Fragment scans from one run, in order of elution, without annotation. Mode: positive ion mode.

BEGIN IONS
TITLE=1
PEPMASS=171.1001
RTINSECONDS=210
78.9993 1
84.0186 1
84.9593 1
88.9829 2
97.0676 1
98.9809 1
102.0140 1
107.9600 1
109.0648 2
110.0103 1
110.0695 1
111.0475 1
112.0284 1
115.0830 1
120.0248 1
125.1012 1
127.0759 1
130.0098 14
131.9305 4
132.0046 2
141.0253 1
148.0198 11
149.9407 1
150.0141 1
154.0467 1
154.9660 1
164.9961 1
171.1001 100
END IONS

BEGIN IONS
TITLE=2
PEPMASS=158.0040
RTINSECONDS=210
97.0087 10
99.0552 2
106.9932 100
112.0288 6
115.0053 2
115.9255 2
116.9783 31
125.0035 59
128.9517 8
139.0227 2
139.9154 2
141.0192 2
146.9567 3
152.9974 5
153.9514 2
158.0043 37
END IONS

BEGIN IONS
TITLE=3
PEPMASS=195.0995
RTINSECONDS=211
106.9471 7
108.9627 25
109.9584 30
110.9618 8
111.0823 8
116.9661 8
124.9799 7
125.0262 10
135.1033 7
136.0496 7
138.0676 11
140.0611 9
149.0123 9
151.0213 7
152.9538 21
153.9498 81
155.0521 6
168.0988 7
170.9171 9
170.9582 12
171.9605 34
172.9505 7
173.0662 9
178.9269 7
182.1335 7
190.9612 6
191.9743 7
195.0999 100
END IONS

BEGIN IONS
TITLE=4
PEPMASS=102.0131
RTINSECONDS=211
78.9977 3
79.0193 54
84.9621 3
88.0248 100
91.0045 3
97.0289 45
98.0296 8
99.0197 5
END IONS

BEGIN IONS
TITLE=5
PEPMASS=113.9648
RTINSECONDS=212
81.9980 11
82.9946 6
90.9479 16
91.0021 29
92.0011 22
96.9997 7
100.0072 23
100.9367 5
102.0363 8
104.0097 10
112.0492 7
113.9645 100
END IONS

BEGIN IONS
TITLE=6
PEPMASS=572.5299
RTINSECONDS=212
131.0004 22
155.1141 17
223.0876 15
244.9544 12
270.9039 14
280.8932 15
307.0314 12
308.1148 13
331.1562 15
353.0029 12
426.4715 14
428.1427 15
432.8239 14
436.0291 13
451.4943 15
453.8291 17
475.9618 13
483.9286 12
499.0651 13
505.3702 17
524.8654 13
526.5118 100
527.0000 22
527.4993 13
531.8522 16
538.0325 15
540.9323 16
554.5377 17
END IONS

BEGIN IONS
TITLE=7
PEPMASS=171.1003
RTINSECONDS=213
84.9605 2
102.0158 1
109.9584 1
111.0811 1
116.9871 1
120.0244 2
125.0982 1
130.0085 14
131.9322 1
132.0034 1
143.9976 1
148.0201 10
149.0652 1
149.9403 1
152.0484 1
153.9460 1
155.9729 1
160.0164 1
162.0686 1
171.1005 100
END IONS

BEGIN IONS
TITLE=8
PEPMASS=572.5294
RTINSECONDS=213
97.0677 12
132.9869 11
135.0802 11
151.0804 13
163.9517 14
173.0321 10
229.9168 16
259.0242 13
277.0605 11
283.0141 10
289.9911 11
386.4759 11
390.9497 15
394.4718 13
396.7196 14
424.4689 10
448.5298 11
454.0242 11
460.5452 11
462.3454 18
477.8762 15
500.9449 11
502.7004 12
511.0360 14
526.5054 100
526.9975 47
539.9373 11
547.0209 19
END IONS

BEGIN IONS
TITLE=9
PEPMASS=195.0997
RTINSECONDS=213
83.0115 9
91.0562 6
108.9627 12
109.9604 26
111.9427 5
123.0438 12
123.9862 5
124.0830 7
125.0366 6
125.9651 10
129.1029 6
135.0449 5
137.0578 5
149.9655 5
152.0475 7
153.9494 25
153.9736 6
159.0385 5
160.9868 6
161.0399 5
171.0091 6
171.1067 6
171.9618 33
184.9699 5
184.9961 7
186.0109 6
193.1318 5
195.0969 100
END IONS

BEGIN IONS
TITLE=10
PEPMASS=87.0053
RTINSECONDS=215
75.0118 53
84.0162 100
END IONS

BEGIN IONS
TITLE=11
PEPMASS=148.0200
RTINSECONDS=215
78.0519 7
78.9980 37
87.0285 9
92.8986 7
95.0263 11
96.9395 5
100.9883 6
105.0084 11
105.9565 23
106.0395 6
106.9933 10
118.0322 10
118.9447 8
121.9687 7
123.9654 100
124.0143 7
125.0048 9
130.0098 38
131.0038 5
131.1091 8
133.0133 11
133.0526 9
133.9613 21
134.9550 8
138.0430 7
148.0192 28
END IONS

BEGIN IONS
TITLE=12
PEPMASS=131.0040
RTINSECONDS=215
78.0014 9
78.9981 100
80.9928 19
84.9572 13
88.9822 26
90.9025 13
96.0100 8
97.0095 36
102.0123 18
110.0221 13
111.0924 8
113.9656 31
116.9907 5
117.9347 7
118.9871 10
119.9971 7
120.0237 36
120.9561 4
121.0516 11
125.0065 15
125.9662 12
131.0011 31
END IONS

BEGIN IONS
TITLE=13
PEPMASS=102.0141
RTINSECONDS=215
79.0193 31
83.0850 3
85.0092 5
88.0243 100
89.0216 3
97.0296 65
102.0140 3
END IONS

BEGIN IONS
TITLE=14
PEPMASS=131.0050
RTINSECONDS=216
75.0265 48
78.9976 100
82.9797 31
84.9615 87
86.0173 17
87.0270 37
88.9560 18
90.9035 18
90.9506 21
97.0105 74
99.0162 67
100.9908 19
101.9426 19
102.0123 34
113.0586 28
113.9639 40
114.0545 25
115.1213 10
115.9453 28
117.9373 48
119.0012 33
120.0237 44
121.0263 13
121.9652 48
122.0246 63
125.0018 47
127.0090 19
131.0060 28
END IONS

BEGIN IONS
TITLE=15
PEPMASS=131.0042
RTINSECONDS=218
75.0114 27
78.9984 55
80.9329 23
84.9608 100
86.0192 70
88.0149 26
88.9802 32
90.0166 47
93.0222 22
97.0044 49
99.0037 34
102.0132 29
102.8968 45
103.9480 39
104.0069 22
106.0161 58
106.9956 36
112.0297 34
112.0886 31
112.9941 63
113.9652 27
120.0239 63
121.9648 55
122.0149 38
124.9638 26
125.0040 27
128.0602 34
131.0021 24
END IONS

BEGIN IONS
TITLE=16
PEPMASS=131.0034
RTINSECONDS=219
75.0082 32
78.9978 100
80.9271 13
81.0089 22
84.9604 29
88.0135 14
88.9807 22
89.9629 23
90.9039 40
90.9762 20
97.0644 23
102.0137 22
106.0185 20
106.9923 34
107.9511 22
108.0409 26
111.9307 15
117.9378 25
120.0276 47
121.0565 22
121.9698 41
122.0222 39
128.9839 26
131.0027 48
END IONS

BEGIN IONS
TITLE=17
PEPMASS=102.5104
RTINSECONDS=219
79.0201 49
81.9979 2
88.0243 100
90.0194 3
97.0299 65
98.0295 6
END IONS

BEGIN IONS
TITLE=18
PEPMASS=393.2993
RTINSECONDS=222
110.0723 12
115.0405 15
123.0143 12
148.9894 11
149.0252 11
152.0112 12
169.0756 13
180.9980 11
184.0729 11
223.0083 17
241.0905 12
243.1150 11
243.8705 12
268.9647 12
275.0767 12
277.1568 11
309.2890 12
311.0261 13
311.9786 12
314.8608 11
318.9237 13
325.1579 12
333.1265 13
336.9590 15
348.1669 17
371.9427 12
373.9418 20
393.2960 100
END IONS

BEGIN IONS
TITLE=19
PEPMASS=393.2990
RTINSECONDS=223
106.0452 19
131.0007 16
134.9442 19
149.0268 18
150.9796 15
155.0011 18
177.0103 29
178.9826 17
205.0006 15
209.0988 14
210.0165 18
248.9424 13
255.0699 20
257.9030 14
259.0941 14
276.0569 14
278.0914 17
278.8323 16
281.1707 16
283.0286 16
293.0678 16
296.8510 13
301.0269 14
310.8642 16
349.1771 15
375.1092 15
377.1953 14
393.2944 100
END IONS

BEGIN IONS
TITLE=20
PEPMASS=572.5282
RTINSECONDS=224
131.0039 38
164.9852 54
171.0750 14
218.9777 12
285.0261 13
300.9527 16
319.0244 20
333.8794 12
347.1066 12
358.9396 16
362.9936 12
381.1029 19
381.9839 18
403.1285 14
420.4470 14
421.3147 12
439.9910 19
442.8521 12
447.9091 14
459.4190 15
464.8393 18
465.0209 15
468.8396 12
493.9463 14
498.4935 15
517.2725 12
526.5049 100
527.0134 31
END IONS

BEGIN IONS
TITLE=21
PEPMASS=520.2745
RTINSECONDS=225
129.1026 20
149.0073 22
183.1141 20
200.1414 77
228.1358 43
229.1191 41
240.1308 36
258.1469 64
305.9493 28
345.0222 22
345.1459 20
347.0092 27
357.1703 30
365.2065 24
394.0760 22
394.8908 24
445.7265 20
453.9433 33
460.2130 21
465.1122 34
476.6570 23
476.7800 27
477.2557 22
498.4965 100
500.5480 26
507.4917 100
512.2716 30
520.2708 85
END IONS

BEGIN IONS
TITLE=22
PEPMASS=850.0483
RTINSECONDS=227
130.0887 10
161.0341 10
165.9436 10
172.9883 9
217.1131 14
227.9231 20
304.1192 14
318.0577 9
319.9271 15
322.7801 11
328.9629 9
346.7808 10
367.9449 9
370.9632 9
445.0175 9
516.8885 11
537.5473 10
543.9692 12
557.0793 9
651.5245 9
655.9714 11
668.3488 10
675.9758 20
677.3675 10
694.0080 14
807.9959 100
808.0656 9
809.0200 21
END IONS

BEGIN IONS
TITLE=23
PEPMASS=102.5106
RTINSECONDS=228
75.0102 3
79.0202 32
88.0238 100
91.0015 4
94.9978 3
97.0295 38
98.0332 4
END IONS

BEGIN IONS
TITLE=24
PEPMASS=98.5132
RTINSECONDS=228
77.9047 7
77.9989 17
79.0192 8
82.9968 14
87.0059 100
88.0058 9
88.0239 28
96.0113 42
97.0121 20
END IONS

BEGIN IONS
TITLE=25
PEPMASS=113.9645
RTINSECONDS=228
81.0693 12
81.9967 10
82.0417 8
82.9957 5
83.0320 8
85.0204 10
90.9504 17
91.0026 60
91.0568 8
92.0014 33
95.0195 10
95.0527 9
97.0641 20
100.0065 45
100.9468 22
102.9357 5
103.0116 21
108.9590 16
113.9647 100
END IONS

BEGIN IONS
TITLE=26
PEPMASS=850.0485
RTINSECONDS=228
153.0210 7
225.9402 8
230.9326 7
247.9288 10
286.1069 7
299.9410 9
344.0264 10
346.0528 7
359.9496 10
386.3909 7
421.0258 7
440.3922 7
453.9718 8
473.9633 8
480.8374 8
490.1631 7
523.9540 7
534.6887 7
539.3649 8
618.9504 7
627.0122 7
647.9013 10
675.9589 10
676.0237 8
677.0003 7
807.9979 100
809.0070 25
850.0406 33
END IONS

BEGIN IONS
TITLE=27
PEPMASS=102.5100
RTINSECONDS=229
78.9961 3
79.0188 42
84.9289 3
84.9588 3
87.9636 2
88.0244 100
89.0223 7
90.0211 3
95.1276 2
97.0290 59
100.0318 3
101.0050 3
END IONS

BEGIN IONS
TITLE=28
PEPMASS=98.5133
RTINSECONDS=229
78.0034 13
82.9951 11
87.0067 55
96.0104 100
97.0105 5
END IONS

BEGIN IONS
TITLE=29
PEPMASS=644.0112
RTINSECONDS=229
202.1279 13
275.8303 17
311.1927 12
319.0780 14
365.9453 14
375.4258 14
377.9691 12
388.9224 14
407.2852 13
408.9380 13
412.9098 14
431.0729 14
445.9591 13
461.5435 17
475.9123 15
477.0580 20
482.4872 19
490.3915 13
493.0337 16
519.8748 19
527.2201 13
554.2515 14
566.0401 18
566.5291 15
597.6189 21
630.0668 15
633.3493 16
644.0127 100
END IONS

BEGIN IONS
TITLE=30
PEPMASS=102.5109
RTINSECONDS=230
79.0191 56
88.0245 100
88.0878 3
97.0301 58
END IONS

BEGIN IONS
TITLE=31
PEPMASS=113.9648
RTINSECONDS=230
81.9971 8
82.1097 5
86.9376 6
90.9485 28
91.0026 31
91.9974 12
100.0064 19
100.9442 17
101.0057 12
103.0122 6
108.9563 6
113.9650 100
END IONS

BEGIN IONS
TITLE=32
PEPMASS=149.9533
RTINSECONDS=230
84.9623 12
87.0456 6
98.9461 11
101.0915 3
104.0091 10
104.0598 8
105.9633 100
107.0539 4
107.9623 18
109.0644 8
112.9868 7
119.0188 5
121.0231 10
121.0999 9
123.0796 8
123.9574 12
126.9381 11
128.0178 9
131.0576 14
132.0027 8
132.0882 10
134.9444 10
END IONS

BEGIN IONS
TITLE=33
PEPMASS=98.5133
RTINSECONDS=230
78.0016 23
81.9624 8
82.9977 10
87.0054 100
88.0041 26
90.9638 6
96.0092 86
96.9963 6
97.0120 10
END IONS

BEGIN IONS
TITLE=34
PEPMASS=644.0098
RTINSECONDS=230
113.0682 15
124.0130 12
227.0539 15
246.8493 13
248.9993 12
288.9395 15
309.1204 13
350.1471 17
359.0440 13
365.9249 13
367.8748 13
406.9061 12
410.7139 12
415.7699 16
429.0010 12
429.8326 12
438.4898 17
450.9923 13
516.3591 19
528.6889 13
530.9048 13
564.4866 16
566.4935 15
574.4142 15
614.1664 13
625.8427 19
642.3091 13
644.0150 100
END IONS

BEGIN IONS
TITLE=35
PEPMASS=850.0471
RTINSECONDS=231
104.1094 6
167.9408 9
193.0333 6
207.9645 7
225.9268 6
247.9357 12
249.9118 7
266.9202 8
311.9791 7
339.2329 6
347.0031 7
370.9772 7
377.0265 9
434.9695 8
448.1962 6
451.9585 22
462.8865 8
469.8492 11
564.8320 6
577.8726 11
629.1960 7
655.9736 7
675.9181 7
681.9363 8
807.9961 100
809.0003 18
809.9953 12
850.0412 15
END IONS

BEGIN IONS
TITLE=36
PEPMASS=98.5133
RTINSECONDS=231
77.9998 14
80.0020 6
81.9588 5
86.0062 6
87.0047 100
87.0745 7
90.0100 10
96.0109 48
END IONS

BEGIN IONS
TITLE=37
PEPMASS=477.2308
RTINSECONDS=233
139.0783 2
166.0692 2
176.9862 2
185.0274 2
191.0148 2
221.8840 2
231.9910 2
243.0037 2
243.9457 2
280.9482 3
293.1009 3
299.0186 2
310.1635 2
320.0122 2
325.9757 2
329.9675 2
333.0297 2
350.0332 3
365.9250 2
366.4339 2
376.9221 2
377.0185 2
377.1343 2
395.0826 3
398.0523 3
399.3963 2
441.1138 2
477.2312 100
END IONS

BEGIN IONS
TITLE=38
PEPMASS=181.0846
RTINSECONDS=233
81.0361 8
85.0285 9
97.9684 41
106.9429 20
111.9772 8
113.9488 8
113.9716 27
123.0425 23
125.9656 8
126.9472 8
131.9716 10
137.0363 15
137.9949 8
139.9292 9
139.9623 10
140.9522 9
141.9598 92
144.9825 12
147.9367 8
149.1087 10
157.0244 11
157.9316 11
159.9301 10
159.9708 100
165.0923 9
165.9862 10
167.0244 14
181.0854 45
END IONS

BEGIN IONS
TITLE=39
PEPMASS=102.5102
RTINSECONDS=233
75.0092 2
79.0195 44
88.0239 100
89.0253 3
97.0290 51
98.0308 3
END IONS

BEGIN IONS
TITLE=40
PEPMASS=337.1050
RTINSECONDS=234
84.9625 22
86.0609 17
131.0027 23
133.9600 14
153.0921 15
168.9789 15
171.1129 13
178.0554 18
181.0829 16
194.9841 16
197.0433 12
200.0672 14
202.9811 19
203.0235 14
209.9424 13
221.0921 16
225.0860 23
232.9674 14
239.1169 12
243.0543 27
247.9850 12
251.0965 15
261.0207 12
277.0058 21
277.8704 18
279.0751 14
313.8510 19
337.1011 100
END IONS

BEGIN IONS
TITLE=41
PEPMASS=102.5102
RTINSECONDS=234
79.0201 50
84.9384 2
85.0302 3
88.0242 100
91.0065 10
97.0306 44
100.0278 6
END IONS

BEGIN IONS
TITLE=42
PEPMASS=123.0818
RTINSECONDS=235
79.0203 20
81.9379 14
88.0241 16
89.9422 13
90.9506 8
96.0452 11
97.0285 8
99.0271 16
99.9458 17
100.9443 10
106.0297 8
107.9492 8
108.9324 8
108.9666 6
112.9904 11
113.9626 39
113.9959 10
115.9446 29
120.0266 10
121.0252 12
123.0810 100
END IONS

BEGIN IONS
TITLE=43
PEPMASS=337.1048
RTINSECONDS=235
84.0820 13
107.0197 16
112.0266 21
112.9923 13
123.0464 16
130.9982 13
149.9494 14
154.9949 14
160.9655 15
167.0225 13
171.0956 14
194.9547 15
197.9897 20
201.9832 13
210.9639 23
227.0509 12
260.0265 14
267.0348 19
269.0178 15
289.1202 12
289.1671 13
289.9020 17
293.9834 14
309.0226 13
317.0496 18
333.1552 15
334.9698 13
337.1057 100
END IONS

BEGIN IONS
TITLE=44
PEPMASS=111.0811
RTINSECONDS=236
77.9999 24
79.0013 3
80.0595 3
83.0001 3
84.0169 12
86.0178 4
86.9640 4
87.0053 100
88.0067 4
88.0233 7
89.0117 3
93.0201 3
96.0099 65
96.9998 6
97.0289 10
98.0070 3
98.0329 4
99.0123 21
101.0096 3
105.0197 3
105.9632 3
106.0141 3
108.0188 11
111.0816 36
END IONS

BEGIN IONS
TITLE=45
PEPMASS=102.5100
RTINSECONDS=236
79.0183 39
84.9593 2
87.0859 2
88.0242 100
92.0024 5
97.0290 40
97.0724 2
END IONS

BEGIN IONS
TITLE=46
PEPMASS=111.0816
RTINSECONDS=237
75.0106 3
78.0003 26
81.9393 7
82.9447 3
83.0853 2
84.0184 3
87.0051 90
88.0040 7
88.0245 4
91.0531 3
93.0209 6
96.0102 100
97.0005 3
97.0249 7
97.8663 3
97.9995 3
98.9472 4
99.0158 31
100.0082 4
100.1123 3
105.0151 11
106.0150 3
106.0310 3
107.0243 4
108.0213 3
109.0348 4
111.0812 24
END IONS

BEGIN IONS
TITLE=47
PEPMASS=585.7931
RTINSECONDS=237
140.1194 20
169.0969 32
197.0695 18
209.0125 24
220.1065 18
222.1214 22
223.1121 20
246.0903 41
258.1479 49
259.9764 21
264.0309 23
287.0343 25
293.0712 19
307.0830 23
324.9993 18
329.8854 26
344.0154 24
357.1713 20
358.1766 21
374.6741 20
377.9095 21
379.8886 23
395.1773 18
426.8031 21
500.3070 19
505.7612 18
542.9395 18
585.7962 100
END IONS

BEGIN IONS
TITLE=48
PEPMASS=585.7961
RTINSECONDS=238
150.0169 16
168.0427 18
169.0994 19
195.1147 14
229.0727 16
240.1356 18
245.0756 14
246.0949 21
278.0630 14
312.9107 14
313.8958 17
338.9518 15
339.1484 16
349.9883 18
361.1862 14
411.0468 16
427.2405 14
427.9283 18
435.0271 14
444.2303 18
445.6523 14
463.2426 27
476.2353 14
501.9125 14
513.9731 13
547.8701 15
577.2932 24
585.7974 100
END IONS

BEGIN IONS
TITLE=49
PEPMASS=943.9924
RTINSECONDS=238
304.9536 14
338.0899 13
375.0818 15
422.8085 15
436.1511 15
449.8949 15
455.0356 15
455.1569 12
485.8004 16
496.7774 20
519.4020 17
532.7827 14
537.4560 16
552.3196 12
555.9417 12
591.2373 13
610.7312 13
622.0236 13
637.0168 16
751.4786 15
756.0717 17
790.0215 15
796.8505 14
797.1410 14
861.6908 12
922.0135 29
923.0090 15
943.9875 100
END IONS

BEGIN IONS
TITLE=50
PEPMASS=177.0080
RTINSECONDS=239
84.9613 15
95.0876 16
100.9952 20
106.9915 19
116.9920 14
118.9242 10
120.9973 26
121.0342 15
121.0682 16
122.0193 12
128.9527 15
131.0027 100
138.9612 15
149.0157 63
153.0128 15
154.9400 19
162.9938 15
164.9889 21
167.0223 47
177.0098 36
END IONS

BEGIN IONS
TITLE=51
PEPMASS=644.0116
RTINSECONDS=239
112.9916 15
133.0651 15
152.9886 17
173.9933 18
193.1496 14
245.9450 19
271.0020 15
271.0805 18
310.9673 15
314.9458 15
315.8257 17
322.9019 14
346.3997 15
351.0630 20
353.0265 18
365.9910 20
404.9807 16
405.0565 15
421.0533 15
453.8986 16
494.5351 22
506.0104 21
533.0417 16
547.1542 18
569.2325 19
612.9504 18
615.2632 14
644.0184 100
END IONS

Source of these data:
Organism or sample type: Mus musculus
Mass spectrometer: maXis 4G
Study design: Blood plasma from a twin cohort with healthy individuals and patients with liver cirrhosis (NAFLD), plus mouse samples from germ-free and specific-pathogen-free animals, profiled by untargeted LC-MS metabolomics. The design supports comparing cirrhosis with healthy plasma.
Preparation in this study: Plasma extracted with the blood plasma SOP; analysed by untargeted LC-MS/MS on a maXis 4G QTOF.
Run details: group: germ-free mouse
Study: Nobel twin study blood plasma
Accession: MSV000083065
